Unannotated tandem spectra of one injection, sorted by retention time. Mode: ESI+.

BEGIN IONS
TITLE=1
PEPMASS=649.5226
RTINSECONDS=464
89.061 2
133.088 11
177.114 4
367.356 100
368.359 26
END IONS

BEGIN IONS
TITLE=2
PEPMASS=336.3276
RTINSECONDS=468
109.089 39
109.101 50
126.091 100
163.150 47
170.188 41
182.189 50
224.133 55
265.247 41
279.313 33
END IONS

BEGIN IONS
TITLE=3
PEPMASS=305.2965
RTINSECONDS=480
93.057 2
109.078 18
110.074 4
120.068 4
121.075 5
123.115 4
151.126 5
239.202 3
250.252 2
274.804 4
290.273 2
303.147 6
305.295 100
END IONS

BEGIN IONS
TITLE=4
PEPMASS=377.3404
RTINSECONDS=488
123.115 12
124.051 9
135.124 10
139.103 14
142.123 10
194.103 6
209.202 9
243.176 9
250.174 9
261.112 8
331.332 6
377.342 100
END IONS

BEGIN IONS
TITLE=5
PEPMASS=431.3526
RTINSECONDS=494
85.102 4
95.084 3
97.103 4
98.985 100
109.103 3
116.996 11
137.060 4
151.075 13
165.054 8
165.091 29
167.070 53
168.076 6
177.091 5
179.072 3
189.091 4
191.108 4
193.086 7
203.106 5
207.101 9
217.125 4
221.121 5
235.130 5
263.167 5
375.286 3
403.355 4
413.337 5
429.375 24
431.353 77
END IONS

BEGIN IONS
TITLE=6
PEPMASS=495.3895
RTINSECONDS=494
98.960 3
98.984 100
116.995 14
177.039 3
187.039 11
204.191 3
212.199 4
229.181 2
267.174 8
268.172 5
436.362 2
453.336 13
454.336 6
457.337 3
475.428 3
492.484 3
END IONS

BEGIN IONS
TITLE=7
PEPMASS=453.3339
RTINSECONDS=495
83.087 6
98.982 27
116.995 5
119.084 4
127.059 4
134.091 6
179.086 5
184.167 4
185.193 5
186.163 2
187.038 98
188.039 10
189.110 3
202.114 5
205.044 2
211.083 7
254.246 5
335.225 3
373.243 2
395.331 3
447.873 3
450.408 4
451.384 4
453.333 100
END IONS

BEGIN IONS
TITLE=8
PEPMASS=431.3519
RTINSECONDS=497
85.103 3
95.088 3
98.985 100
109.101 3
111.118 3
113.132 3
116.995 12
137.061 4
151.076 14
161.059 2
165.057 4
165.091 9
167.071 30
168.072 2
177.091 3
179.070 2
181.082 2
189.092 3
193.087 6
207.104 6
217.122 2
221.113 3
235.134 5
413.344 5
429.371 7
431.351 65
END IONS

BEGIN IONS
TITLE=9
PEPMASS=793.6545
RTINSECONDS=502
81.070 1
133.100 1
174.064 1
197.084 1
217.193 1
227.199 1
235.094 3
255.233 6
256.239 1
264.264 1
281.244 1
283.264 9
284.269 10
285.265 3
286.261 1
309.282 1
311.294 12
312.299 12
313.299 6
340.331 1
380.187 1
553.490 1
775.737 1
789.698 1
790.541 1
790.699 1
791.559 1
793.654 100
END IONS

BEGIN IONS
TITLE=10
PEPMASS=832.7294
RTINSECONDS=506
96.092 1
121.100 2
131.083 1
161.119 1
191.112 2
203.148 1
227.206 1
228.209 1
257.229 1
283.264 16
309.278 4
310.290 4
311.294 24
312.299 5
325.291 1
400.364 1
488.440 1
517.923 1
551.269 1
654.552 1
711.547 1
743.202 1
828.661 2
829.235 1
829.564 2
829.651 14
830.637 7
832.727 100
END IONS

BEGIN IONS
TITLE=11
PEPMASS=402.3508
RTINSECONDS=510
83.088 2
107.049 1
109.064 2
121.066 3
123.117 1
124.051 2
136.053 9
136.894 1
137.060 30
138.068 10
139.074 1
150.068 4
159.083 1
162.066 1
163.074 4
163.111 1
164.078 2
176.084 1
177.092 19
178.094 2
191.107 4
230.192 1
311.297 1
344.336 2
345.335 1
387.319 1
400.391 3
402.350 100
END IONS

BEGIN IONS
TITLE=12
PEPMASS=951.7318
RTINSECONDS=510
227.201 15
228.204 2
255.233 100
256.236 16
283.263 97
284.267 19
311.295 84
312.298 22
313.298 2
327.287 2
387.308 2
END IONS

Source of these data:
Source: Homo sapiens
Instrument: maXis
Preparation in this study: Fecal extracts analysed by untargeted LC-MS/MS on a Bruker maXis qTOF mass spectrometer.
This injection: method: maXis qTOF LC-MS/MS; plant types per week: fewer than 5; material: feces
Study: Feature-Based Molecular Networking Workshop - American Gut subset with metadata for plant consumption
Tags: AMG, workshop, feature-based molecular networking
Accession: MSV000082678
